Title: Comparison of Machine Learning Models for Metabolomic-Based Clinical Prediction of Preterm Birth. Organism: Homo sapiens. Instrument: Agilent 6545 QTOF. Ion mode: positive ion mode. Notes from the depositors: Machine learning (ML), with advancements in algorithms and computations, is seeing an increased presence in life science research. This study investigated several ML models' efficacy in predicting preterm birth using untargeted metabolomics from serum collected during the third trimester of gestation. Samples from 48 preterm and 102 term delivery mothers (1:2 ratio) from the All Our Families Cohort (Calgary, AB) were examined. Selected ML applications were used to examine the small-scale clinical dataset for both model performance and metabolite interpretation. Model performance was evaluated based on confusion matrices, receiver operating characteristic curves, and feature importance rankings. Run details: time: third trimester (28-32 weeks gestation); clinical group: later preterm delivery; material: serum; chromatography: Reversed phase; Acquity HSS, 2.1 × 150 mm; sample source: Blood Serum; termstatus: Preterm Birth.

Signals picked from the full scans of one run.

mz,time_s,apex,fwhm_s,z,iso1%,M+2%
720.766,316,1.6e3,4,2,86,-
130.122,317,1.2e3,4,-,-,-
271.151,318,1.6e4,3,1,8,-
261.109,319,1.2e3,4,-,-,-
479.281,321,1.6e3,7,-,-,-
267.156,321,1.5e3,4,-,-,-
227.125,323,1.2e3,5,-,-,-
361.218,324,2.2e3,9,-,-,-
111.080,324,1.3e3,10,-,-,-
219.099,325,1.9e3,4,-,-,-
193.084,326,3.9e3,12,-,-,-
211.094,326,2.1e3,4,-,-,-
185.115,328,1.8e5,3,1,5,-
163.133,328,2.3e3,4,-,-,-
68.993,328,2.1e3,275,-,-,-
134.547,331,1.4e3,4,-,-,-
313.161,331,6.6e3,3,1,13,-
405.245,331,2.7e3,9,-,-,-
255.120,333,1.1e4,3,1,11,-
257.136,335,4.6e4,5,1,7,1
241.068,335,1.2e3,4,-,-,-
231.170,337,4.1e3,3,1,12,-
449.271,337,2.4e3,9,-,-,-
285.167,337,1.7e3,3,-,-,-
292.070,338,1.2e3,3,-,-,-
275.080,338,3.7e3,3,1,11,-
188.000,338,2.0e3,4,-,-,-
173.117,338,7.2e3,3,1,8,-
135.555,338,4.1e3,4,-,-,-
210.101,338,3.5e3,3,2,19,-
131.001,339,2.8e3,3,-,-,-
195.099,339,2.3e3,3,-,-,-
213.110,339,2.3e3,4,-,-,-
167.118,340,1.4e3,5,-,-,-
251.138,341,3.2e3,4,1,13,-
179.104,342,4.0e3,4,1,9,-
493.297,342,1.9e3,8,1,23,-
229.141,344,1.6e4,3,1,8,-
287.146,344,4.2e3,3,1,13,-
285.167,346,4.1e4,3,1,9,1
